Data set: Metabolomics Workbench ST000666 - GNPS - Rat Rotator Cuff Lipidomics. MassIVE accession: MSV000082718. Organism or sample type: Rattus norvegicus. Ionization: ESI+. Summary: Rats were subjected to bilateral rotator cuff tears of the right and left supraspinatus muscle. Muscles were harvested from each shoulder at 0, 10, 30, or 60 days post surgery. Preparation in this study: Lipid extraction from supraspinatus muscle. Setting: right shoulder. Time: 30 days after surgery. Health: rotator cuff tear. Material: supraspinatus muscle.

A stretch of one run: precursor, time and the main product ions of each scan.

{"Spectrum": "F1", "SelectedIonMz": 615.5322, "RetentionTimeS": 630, "peaks": [[589.5172,61.8],[591.5342,100.0],[615.5361,37.5]]}

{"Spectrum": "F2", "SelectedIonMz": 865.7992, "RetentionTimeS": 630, "peaks": [[239.2373,4.8],[265.2524,3.5],[549.4894,7.5],[551.5033,54.1],[577.5192,100.0],[579.5298,4.5],[605.5452,3.4],[865.7944,32.5]]}

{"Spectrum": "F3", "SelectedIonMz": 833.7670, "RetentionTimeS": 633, "peaks": [[369.3519,81.2],[551.5042,41.3],[573.4900,6.1],[577.5220,23.5],[673.5934,3.4],[690.6205,13.7],[829.5579,6.2],[829.7269,100.0],[833.7637,37.0]]}

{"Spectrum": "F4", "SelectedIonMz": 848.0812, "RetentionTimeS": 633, "peaks": [[239.2440,3.7],[369.3523,58.1],[537.5447,3.3],[549.5005,3.7],[551.5037,48.5],[577.5225,53.2],[579.5247,5.5],[690.6144,4.7],[816.7327,3.0],[829.7299,100.0],[833.5804,7.5],[833.6225,5.1],[833.7601,61.3]]}

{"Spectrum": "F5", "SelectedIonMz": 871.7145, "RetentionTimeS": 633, "peaks": [[561.5242,9.1],[599.5068,3.8],[841.7668,4.1],[855.7435,100.0],[858.7574,23.5],[871.7172,16.7]]}

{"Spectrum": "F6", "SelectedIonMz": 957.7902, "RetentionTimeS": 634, "peaks": [[339.2913,0.9],[577.5197,1.2],[603.5359,8.9],[605.5511,11.1],[625.5230,2.6],[631.5671,7.4],[651.5367,12.1],[653.5515,11.3],[655.5673,4.4],[679.5707,1.1],[935.8140,8.8],[952.8360,29.9],[957.7896,100.0]]}

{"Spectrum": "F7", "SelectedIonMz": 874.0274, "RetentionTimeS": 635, "peaks": [[575.5040,14.4],[576.5042,6.5],[577.5203,23.6],[579.5339,100.0],[600.5018,4.8],[603.5331,24.2],[841.7735,6.5],[859.7769,97.6]]}

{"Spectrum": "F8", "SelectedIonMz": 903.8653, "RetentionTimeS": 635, "peaks": [[263.2375,7.9],[575.5043,9.6],[576.5070,15.4],[601.5170,79.7],[602.5211,90.2],[603.5323,96.2],[604.5357,100.0],[605.5491,73.9],[606.5515,83.2],[629.5509,11.1],[630.5542,22.9],[868.7849,7.7],[886.7947,46.1],[900.9632,8.1]]}

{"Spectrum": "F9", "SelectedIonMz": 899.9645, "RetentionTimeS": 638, "peaks": [[575.5016,20.9],[577.5196,22.9],[589.5196,21.4],[591.5353,100.0],[593.5507,24.5],[599.5035,5.7],[600.5031,12.8],[601.5187,10.1],[602.5223,16.5],[603.5359,61.4],[605.5522,9.6],[617.5522,36.9],[882.7659,8.6],[890.8084,8.6]]}

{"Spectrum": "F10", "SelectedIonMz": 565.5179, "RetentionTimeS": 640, "peaks": [[147.1163,5.3],[161.1318,6.3],[175.1474,2.9],[195.0351,17.6],[201.1644,2.3],[215.1795,2.9],[243.2105,2.7],[259.2402,2.7],[287.2737,2.3],[310.9958,4.4],[329.0074,9.9],[369.3514,66.1],[371.0546,61.6],[565.5194,100.0]]}

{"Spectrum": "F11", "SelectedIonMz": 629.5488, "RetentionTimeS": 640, "peaks": [[195.0358,9.4],[310.9952,2.5],[329.0078,4.6],[369.3500,10.6],[371.0531,29.0],[565.5203,60.5],[629.5491,100.0]]}

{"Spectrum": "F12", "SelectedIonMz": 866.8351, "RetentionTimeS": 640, "peaks": [[564.5081,26.7],[565.5154,49.1],[566.5223,65.8],[567.5267,62.4],[575.5045,82.5],[578.5239,61.0],[579.5275,68.5],[591.5357,20.9],[592.5389,74.5],[593.5439,100.0],[607.5574,19.6],[629.5497,20.9],[631.5656,30.0],[832.7736,30.9]]}
